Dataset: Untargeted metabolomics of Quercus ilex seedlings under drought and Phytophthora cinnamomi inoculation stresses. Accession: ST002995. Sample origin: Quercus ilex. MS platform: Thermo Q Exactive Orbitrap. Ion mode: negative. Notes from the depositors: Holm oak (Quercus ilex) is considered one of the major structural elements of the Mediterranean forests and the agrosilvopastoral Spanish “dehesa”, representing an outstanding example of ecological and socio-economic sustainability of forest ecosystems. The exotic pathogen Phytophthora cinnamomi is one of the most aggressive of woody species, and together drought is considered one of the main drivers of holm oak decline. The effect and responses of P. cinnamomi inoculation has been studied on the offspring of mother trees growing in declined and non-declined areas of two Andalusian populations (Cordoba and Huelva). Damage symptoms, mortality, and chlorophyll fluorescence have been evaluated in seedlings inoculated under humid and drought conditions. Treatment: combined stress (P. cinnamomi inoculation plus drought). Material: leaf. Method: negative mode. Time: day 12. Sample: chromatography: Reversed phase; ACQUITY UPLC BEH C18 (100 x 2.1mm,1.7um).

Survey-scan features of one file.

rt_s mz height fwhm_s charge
355 431.059 8.8e5 3 -
355 637.190 7.0e5 4 1
355 269.150 4.5e5 3 -
355 795.287 4.1e5 7 -
355 843.286 3.7e5 4 -
355 615.245 3.5e5 10 -
356 493.099 3.4e6 3 1
356 317.066 2.5e6 3 -
356 361.150 1.5e6 3 -
356 285.061 9.7e5 3 -
356 315.087 7.8e5 6 1
356 503.117 7.4e5 3 -
356 503.177 6.5e5 17 -
356 596.263 4.6e5 7 -
356 433.114 4.1e5 4 -
356 533.106 3.8e5 3 -
357 626.217 2.7e6 3 -
357 539.234 2.1e6 4 1
357 601.229 1.8e6 5 1
357 255.087 1.7e6 3 -
357 513.161 1.4e6 3 -
357 671.255 1.4e6 4 1
357 523.239 1.1e6 5 -
357 621.237 1.0e6 4 -
357 647.196 9.7e5 2 -
357 355.103 9.0e5 3 -
357 316.948 4.6e5 30 -
357 511.124 3.9e5 5 -
357 693.201 2.9e6 3 -
357 631.241 2.2e6 2 -
357 677.185 1.7e6 3 -
357 417.154 1.0e6 3 -
357 331.140 9.8e5 5 -
357 489.162 9.5e5 4 -
357 615.185 8.0e5 3 -
357 547.201 8.0e5 5 -
357 447.187 7.7e5 5 -
357 461.107 7.3e5 11 1
357 136.991 5.6e5 3 -
357 479.193 4.4e5 7 -
